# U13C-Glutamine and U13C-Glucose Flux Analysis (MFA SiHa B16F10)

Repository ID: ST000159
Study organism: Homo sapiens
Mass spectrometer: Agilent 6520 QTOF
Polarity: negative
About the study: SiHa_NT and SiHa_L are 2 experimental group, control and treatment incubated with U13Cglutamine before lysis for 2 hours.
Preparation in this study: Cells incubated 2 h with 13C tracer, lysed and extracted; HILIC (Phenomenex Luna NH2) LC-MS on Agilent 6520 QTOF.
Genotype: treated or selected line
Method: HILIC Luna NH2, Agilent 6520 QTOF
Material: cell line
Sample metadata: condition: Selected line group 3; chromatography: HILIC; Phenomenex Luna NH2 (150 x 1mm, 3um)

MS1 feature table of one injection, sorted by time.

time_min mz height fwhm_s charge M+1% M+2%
0.24 982.994 1.4e3 7 1 23 -
0.26 194.936 3.3e3 18 - - -
0.36 214.913 1.2e3 14 - - -
0.36 443.131 1.1e3 13 - - -
0.41 465.162 1.2e3 6 - - -
0.44 249.032 2.4e3 11 - - -
0.47 176.928 1.2e3 16 - - -
0.51 358.882 1.2e3 11 - - -
0.56 465.167 1.5e3 8 - - -
0.61 195.908 1.3e3 20 - - -
0.61 176.923 1.2e3 12 - - -
0.62 291.099 1.5e3 39 - - -
0.62 277.119 1.1e3 21 - - -
0.64 176.895 1.3e3 29 - - -
0.64 286.102 1.1e3 49 - - -
0.69 196.994 1.2e3 48 - - -
0.69 260.919 1.2e3 40 - - -
0.71 265.148 2.2e3 102 - - -
0.71 254.904 1.1e3 7 - - -
0.72 407.157 1.1e3 10 - - -
0.77 235.181 1.1e3 18 - - -
0.79 194.936 2.9e3 51 - - -
0.79 195.032 1.1e3 30 - - -
0.81 211.077 2.9e3 24 - - -
0.84 318.887 1.4e3 39 - - -
0.96 465.155 1.6e3 13 - - -
0.97 274.883 1.4e3 12 - - -
0.97 330.917 1.2e3 11 1 33 -
0.97 334.146 1.2e3 22 - - -
0.99 235.180 1.2e3 40 - - -
0.99 225.077 1.1e3 11 - - -
1.02 270.881 1.8e3 124 - - -
1.02 254.906 1.1e3 69 - - -
1.04 297.030 1.4e3 26 - - -
1.04 176.927 1.1e3 28 - - -
1.09 274.881 1.5e3 68 - - -
1.14 465.162 2.0e3 16 - - -
1.14 175.160 1.1e3 17 - - -
1.16 249.032 2.5e3 70 - - -
1.16 209.069 1.9e3 84 - - -
